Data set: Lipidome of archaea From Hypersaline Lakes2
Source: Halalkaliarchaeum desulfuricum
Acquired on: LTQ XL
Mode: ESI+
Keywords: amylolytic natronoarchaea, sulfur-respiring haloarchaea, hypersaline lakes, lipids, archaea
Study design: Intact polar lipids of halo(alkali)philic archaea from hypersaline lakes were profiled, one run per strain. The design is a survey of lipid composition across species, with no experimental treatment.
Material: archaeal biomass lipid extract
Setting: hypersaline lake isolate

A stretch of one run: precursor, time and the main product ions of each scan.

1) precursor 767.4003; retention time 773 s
Peak	mass/charge	RA
1	368.453	7
2	378.274	2
3	382.414	5
4	383.839	43
5	384.440	100
6	385.363	3
7	406.451	9
8	407.459	5
9	584.758	3
10	663.362	2
11	695.803	2
12	705.704	3
13	728.108	2
14	729.463	3
15	730.432	4
16	731.531	3
17	733.341	2
18	735.460	6
19	736.534	3
20	747.014	11
21	747.723	5
22	748.536	6
23	749.638	9
24	750.720	14
25	751.580	8
26	764.753	17
27	765.677	10

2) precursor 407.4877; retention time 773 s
Peak	mass/charge	RA
1	361.384	100
2	362.306	16
3	389.376	2
4	390.691	3
5	405.339	6

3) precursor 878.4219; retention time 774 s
Peak	mass/charge	RA
1	240.991	52
2	259.148	33
3	326.742	24
4	327.367	18
5	345.319	42
6	380.277	18
7	431.107	52
8	432.110	18
9	448.315	41
10	493.316	31
11	494.403	46
12	495.354	51
13	517.201	45
14	534.527	43
15	577.705	28
16	603.034	40
17	605.639	30
18	621.345	20
19	740.752	28
20	771.526	28
21	775.022	29
22	809.811	22
23	810.569	22
24	811.533	42
25	819.520	21
26	825.399	22
27	841.101	31
28	841.991	18
29	843.533	97
30	844.733	28
31	858.878	100
32	859.735	45
33	860.739	75
34	861.661	53
35	868.259	22
36	876.868	90

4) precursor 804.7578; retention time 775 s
Peak	mass/charge	RA
1	368.658	4
2	406.421	16
3	407.376	11
4	408.472	4
5	419.411	3
6	420.348	3
7	421.313	6
8	443.329	7
9	457.455	3
10	625.470	3
11	664.990	2
12	671.715	2
13	673.184	6
14	674.251	2
15	680.503	3
16	682.108	5
17	685.361	3
18	686.435	2
19	688.953	2
20	723.171	5
21	723.939	3
22	732.236	7
23	732.963	2
24	743.473	2
25	745.906	6
26	746.869	2
27	767.945	3
28	777.869	3
29	778.768	6
30	779.473	3
31	785.549	23
32	787.013	73
33	787.886	100
34	794.391	5
35	802.672	5

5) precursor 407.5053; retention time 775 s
Peak	mass/charge	RA
1	360.343	100
2	361.440	26

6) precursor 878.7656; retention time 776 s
Peak	mass/charge	RA
1	240.876	54
2	259.124	19
3	326.815	23
4	345.295	19
5	380.140	29
6	413.032	18
7	431.143	48
8	448.371	21
9	493.489	51
10	494.434	73
11	495.400	40
12	516.468	24
13	517.361	31
14	534.254	20
15	577.814	35
16	579.181	18
17	603.216	23
18	605.375	19
19	709.471	21
20	724.400	23
21	740.717	37
22	756.867	21
23	809.960	26
24	811.769	35
25	818.847	18
26	819.957	17
27	823.670	28
28	825.295	20
29	842.735	62
30	843.548	70
31	844.664	34
32	858.967	69
33	859.721	77
34	860.650	55
35	861.646	81
36	876.803	100

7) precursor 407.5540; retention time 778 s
Peak	mass/charge	RA
1	360.394	100
2	362.412	3

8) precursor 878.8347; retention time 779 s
Peak	mass/charge	RA
1	240.832	40
2	326.681	20
3	345.046	20
4	368.453	25
5	406.331	100
6	412.471	33
7	459.111	26
8	466.345	21
9	473.380	21
10	493.015	21
11	494.429	36
12	495.382	27
13	534.344	21
14	577.833	38
15	584.753	22
16	598.250	17
17	603.256	51
18	604.017	16
19	605.636	29
20	612.434	17
21	689.280	22
22	740.868	28
23	809.728	19
24	810.906	25
25	811.855	50
26	819.007	27
27	831.030	26
28	841.501	18
29	842.670	26
30	843.691	60
31	844.593	16
32	858.667	18
33	859.552	100
34	860.651	51
35	861.554	46
36	876.792	71

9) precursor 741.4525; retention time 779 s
Peak	mass/charge	RA
1	310.312	4
2	356.319	12
3	357.289	5
4	358.348	3
5	374.304	3
6	384.361	18
7	385.391	6
8	406.360	8
9	443.358	3
10	467.492	4
11	527.566	2
12	539.591	2
13	555.603	3
14	561.639	3
15	569.581	3
16	579.533	3
17	580.550	3
18	581.470	2
19	663.501	4
20	673.609	3
21	680.756	3
22	681.698	11
23	682.617	7
24	703.628	6
25	704.603	4
26	705.515	5
27	706.939	3
28	721.567	26
29	722.660	33
30	723.618	100
31	724.642	44
32	725.472	3
33	730.635	3
34	731.808	4
35	739.025	4
36	739.682	10

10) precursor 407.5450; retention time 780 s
Peak	mass/charge	RA
1	360.333	100

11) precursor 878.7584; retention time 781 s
Peak	mass/charge	RA
1	241.036	25
2	326.856	20
3	345.298	26
4	350.408	17
5	362.198	18
6	406.495	67
7	407.482	23
8	415.732	18
9	431.384	25
10	448.409	22
11	493.305	29
12	494.485	30
13	495.355	79
14	498.816	37
15	507.278	18
16	517.599	40
17	535.200	24
18	577.642	39
19	603.725	17
20	620.690	20
21	757.099	21
22	775.226	21
23	805.665	18
24	811.744	41
25	817.657	31
26	819.548	18
27	841.718	43
28	843.033	34
29	843.678	100
30	844.390	41
31	858.486	68
32	859.605	84
33	860.832	65
34	861.787	54
35	862.737	19
36	876.574	84

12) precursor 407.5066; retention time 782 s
Peak	mass/charge	RA
1	361.448	100
2	362.400	12
3	363.410	2
4	405.302	5

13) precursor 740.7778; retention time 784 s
Peak	mass/charge	RA
1	310.366	5
2	339.331	3
3	355.116	3
4	356.280	17
5	357.276	4
6	384.170	23
7	385.407	5
8	405.958	2
9	443.310	3
10	469.541	2
11	495.469	2
12	521.590	2
13	522.576	3
14	569.379	2
15	579.619	4
16	598.667	2
17	609.076	4
18	645.645	2
19	663.784	3
20	680.618	3
21	681.593	11
22	682.586	4
23	685.541	2
24	686.769	2
25	703.660	6
26	704.706	3
27	720.773	7
28	721.732	25
29	722.689	14
30	723.731	100
31	738.572	4

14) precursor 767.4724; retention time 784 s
Peak	mass/charge	RA
1	338.380	62
2	378.362	3
3	383.390	7
4	384.312	100
5	385.459	3
6	406.426	13
7	407.389	3
8	585.618	2
9	649.430	3
10	695.846	4
11	731.594	3
12	735.604	6
13	746.683	4
14	747.708	11
15	748.703	6
16	749.573	7
17	750.930	27
18	751.578	9
19	764.636	9
20	765.628	10

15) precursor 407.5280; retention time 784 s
Peak	mass/charge	RA
1	360.344	100
2	361.411	26
3	362.415	3

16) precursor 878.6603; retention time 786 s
Peak	mass/charge	RA
1	241.070	24
2	310.739	15
3	345.093	28
4	363.436	17
5	406.392	97
6	408.776	17
7	424.483	23
8	431.239	24
9	448.401	26
10	493.147	26
11	494.353	43
12	495.430	73
13	498.838	20
14	509.566	16
15	516.745	23
16	517.393	26
17	577.729	26
18	579.771	22
19	584.939	20
20	602.360	19
21	603.401	25
22	621.333	22
23	709.573	19
24	810.673	21
25	811.753	52
26	827.690	17
27	841.600	46
28	842.743	50
29	843.548	95
30	844.410	33
31	858.572	64
32	859.523	76
33	860.631	100
34	861.591	66
35	862.553	23
36	876.620	45

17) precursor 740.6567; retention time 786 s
Peak	mass/charge	RA
1	338.356	14
2	339.319	4
3	355.206	8
4	356.234	20
5	357.391	10
6	384.285	34
7	385.394	9
8	406.438	12
9	443.354	7
10	467.444	5
11	495.559	4
12	513.582	5
13	521.639	3
14	527.589	3
15	579.483	9
16	597.387	4
17	608.974	3
18	645.672	3
19	663.586	6
20	664.590	3
21	672.601	3
22	680.341	3
23	681.464	17
24	682.450	6
25	685.432	4
26	686.788	3
27	703.572	13
28	704.669	8
29	705.536	5
30	706.324	4
31	720.858	14
32	721.649	25
33	722.813	31
34	723.649	100
35	724.607	11
36	738.501	8

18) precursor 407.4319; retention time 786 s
Peak	mass/charge	RA
1	360.407	100
2	361.448	22

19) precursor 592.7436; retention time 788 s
Peak	mass/charge	RA
1	377.450	6
2	572.484	3
3	573.453	5
4	574.666	100
5	575.654	41
6	576.670	7
7	590.451	10

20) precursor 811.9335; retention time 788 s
Peak	mass/charge	RA
1	357.329	3
2	407.439	3
3	425.359	3
4	427.358	3
5	429.426	4
6	443.526	4
7	457.326	6
8	537.639	6
9	566.971	2
10	671.641	3
11	679.969	3
12	680.783	3
13	705.005	3
14	705.717	10
15	706.748	7
16	707.720	2
17	719.662	5
18	730.370	6
19	736.788	2
20	738.898	4
21	739.768	4
22	744.181	11
23	753.668	3
24	774.975	2
25	776.829	3
26	777.532	4
27	779.804	10
28	780.913	6
29	781.791	4
30	785.794	3
31	791.640	3
32	792.784	8
33	793.922	58
34	794.785	100
35	795.606	9
36	809.617	13

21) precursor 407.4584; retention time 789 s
Peak	mass/charge	RA
1	360.392	100
2	361.398	25

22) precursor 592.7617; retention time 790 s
Peak	mass/charge	RA
1	310.388	2
2	368.401	5
3	573.512	3
4	574.666	100
5	575.617	44
6	576.666	9
7	590.466	4

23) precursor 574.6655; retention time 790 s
Peak	mass/charge	RA
1	283.353	4
2	360.435	2
3	378.387	100
4	379.392	14
5	395.465	13
6	396.429	3
7	405.437	2
8	419.254	2
9	457.266	9
10	487.428	2
11	518.874	6
12	530.635	3
13	537.685	5
14	554.677	9
15	555.409	12
16	556.626	86
17	557.663	38
18	558.648	3

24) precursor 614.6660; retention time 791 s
Peak	mass/charge	RA
1	231.040	12
2	277.224	7
3	283.170	7
4	297.290	7
5	298.232	14
6	341.406	25
7	368.358	8
8	369.452	10
9	371.397	12
10	384.268	8
11	385.377	15
12	399.376	13
13	406.326	15
14	415.461	15
15	435.084	7
16	477.676	10
17	539.686	7
18	553.593	15
19	554.365	8
20	555.258	9
21	556.492	8
22	559.621	8
23	560.566	10
24	567.338	17
25	569.450	7
26	577.592	15
27	578.636	15
28	579.644	70
29	591.406	11
30	594.755	52
31	595.494	69
32	596.574	48
33	597.453	100
34	598.585	50
35	605.198	11
36	612.453	58

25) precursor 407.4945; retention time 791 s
Peak	mass/charge	RA
1	360.417	100
2	361.373	25
3	362.519	4

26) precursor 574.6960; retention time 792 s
Peak	mass/charge	RA
1	376.421	33
2	377.413	100
3	379.439	14
4	394.479	22
5	396.375	3
6	517.355	2
7	555.210	4
8	556.577	38
9	557.666	15
10	572.558	3

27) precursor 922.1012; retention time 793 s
Peak	mass/charge	RA
1	241.191	24
2	327.079	21
3	328.879	16
4	345.187	30
5	362.332	23
6	368.437	26
7	448.168	18
8	517.082	35
9	535.468	17
10	536.648	24
11	537.537	62
12	538.568	19
13	539.478	20
14	552.258	13
15	584.880	16
16	602.769	16
17	620.624	13
18	634.670	14
19	649.742	17
20	670.973	14
21	689.260	27
22	757.162	27
23	775.481	18
24	783.930	25
25	785.915	13
26	793.438	16
27	795.843	27
28	860.531	18
29	885.776	43
30	886.785	24
31	887.731	25
32	902.188	100
33	903.340	68
34	904.479	61
35	905.834	37
36	919.639	91

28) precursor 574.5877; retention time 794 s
Peak	mass/charge	RA
1	121.123	4
2	198.199	45
3	199.115	4
4	306.359	4
5	327.345	4
6	376.456	95
7	379.439	25
8	396.341	3
9	421.423	2
10	445.532	3
11	446.483	3
12	461.239	3
13	515.651	3
14	554.914	12
15	555.540	11
16	556.575	100
17	557.565	36
18	558.671	6
19	572.409	6

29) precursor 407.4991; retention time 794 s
Peak	mass/charge	RA
1	360.392	100
2	361.428	26
3	362.437	3

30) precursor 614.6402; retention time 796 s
Peak	mass/charge	RA
1	227.187	13
2	323.229	20
3	369.316	17
4	371.289	41
5	381.390	14
6	384.316	14
7	387.392	10
8	399.287	11
9	409.310	9
10	415.248	22
11	433.358	21
12	451.454	11
13	457.330	11
14	477.258	14
15	479.236	11
16	482.672	17
17	504.893	10
18	553.393	21
19	554.476	13
20	555.458	49
21	557.378	13
22	568.130	13
23	577.501	28
24	578.511	14
25	579.756	47
26	581.697	16
27	589.775	21
28	594.690	31
29	595.405	99
30	596.534	75
31	597.365	100
32	598.508	41
33	601.249	26
34	603.188	9
35	605.172	19
36	612.644	79

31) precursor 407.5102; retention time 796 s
Peak	mass/charge	RA
1	360.371	100
2	361.329	24

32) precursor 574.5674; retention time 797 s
Peak	mass/charge	RA
1	180.133	3
2	199.064	3
3	309.317	2
4	376.416	42
5	377.448	100
6	379.430	14
7	394.480	26
8	556.579	41
9	557.617	18
10	558.593	3

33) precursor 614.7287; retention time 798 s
Peak	mass/charge	RA
1	227.125	8
2	269.747	12
3	283.351	13
4	341.315	12
5	370.736	18
6	371.459	20
7	381.363	12
8	384.458	23
9	385.402	12
10	399.171	12
11	415.468	36
12	427.313	11
13	493.417	12
14	537.690	13
15	540.012	22
16	552.785	17
17	554.295	11
18	555.458	27
19	557.524	16
20	558.598	9
21	567.339	20
22	568.464	17
23	577.613	36
24	578.616	18
25	579.712	72
26	580.758	14
27	584.799	9
28	594.508	33
29	595.471	95
30	596.510	15
31	597.499	100
32	598.607	62
33	601.143	11
34	601.996	23
35	605.704	16
36	612.510	62

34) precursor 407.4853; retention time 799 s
Peak	mass/charge	RA
1	360.411	100
2	361.431	25

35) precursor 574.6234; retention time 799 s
Peak	mass/charge	RA
1	343.355	2
2	376.401	73
3	383.472	2
4	394.436	48
5	434.204	3
6	445.253	3
7	446.191	3
8	449.495	3
9	457.214	3
10	458.368	3
11	478.050	2
12	483.459	3
13	546.413	3
14	554.606	7
15	555.325	10
16	556.515	100
17	557.635	42
18	558.744	4
19	572.964	7

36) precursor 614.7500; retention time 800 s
Peak	mass/charge	RA
1	197.176	9
2	229.059	8
3	231.290	11
4	277.263	11
5	341.382	17
6	370.762	23
7	371.427	27
8	372.323	8
9	381.348	9
10	385.304	10
11	401.355	12
12	406.443	22
13	411.308	11
14	457.455	9
15	540.761	10
16	544.145	8
17	551.648	9
18	553.306	16
19	554.502	16
20	555.401	16
21	573.357	9
22	577.044	15
23	577.652	30
24	578.332	17
25	579.534	40
26	580.659	24
27	584.245	15
28	590.695	11
29	594.401	35
30	595.590	80
31	596.532	62
32	597.319	100
33	598.286	69
34	605.264	14
35	605.897	9
36	612.539	76

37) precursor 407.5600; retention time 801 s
Peak	mass/charge	RA
1	360.428	100
2	362.424	3

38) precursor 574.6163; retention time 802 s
Peak	mass/charge	RA
1	197.201	11
2	198.231	16
3	309.378	4
4	347.370	2
5	377.422	100
6	378.411	56
7	379.402	11
8	395.652	8
9	555.406	5
10	556.811	41
11	557.812	12
12	558.708	4

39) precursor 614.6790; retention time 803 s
Peak	mass/charge	RA
1	227.239	10
2	317.345	14
3	341.235	13
4	371.411	12
5	381.437	10
6	385.401	12
7	401.178	18
8	406.400	12
9	415.411	16
10	416.496	11
11	425.438	12
12	433.510	10
13	509.225	11
14	535.626	11
15	545.325	11
16	546.563	9
17	552.663	10
18	553.446	19
19	554.336	14
20	555.242	13
21	561.555	18
22	568.374	12
23	577.654	32
24	578.757	25
25	579.638	58
26	580.516	9
27	594.507	21
28	595.543	100
29	596.719	38
30	597.673	80
31	598.567	38
32	601.540	35
33	603.665	10
34	604.540	43
35	605.386	10
36	612.560	38

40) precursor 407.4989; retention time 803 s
Peak	mass/charge	RA
1	360.314	100
2	361.386	27
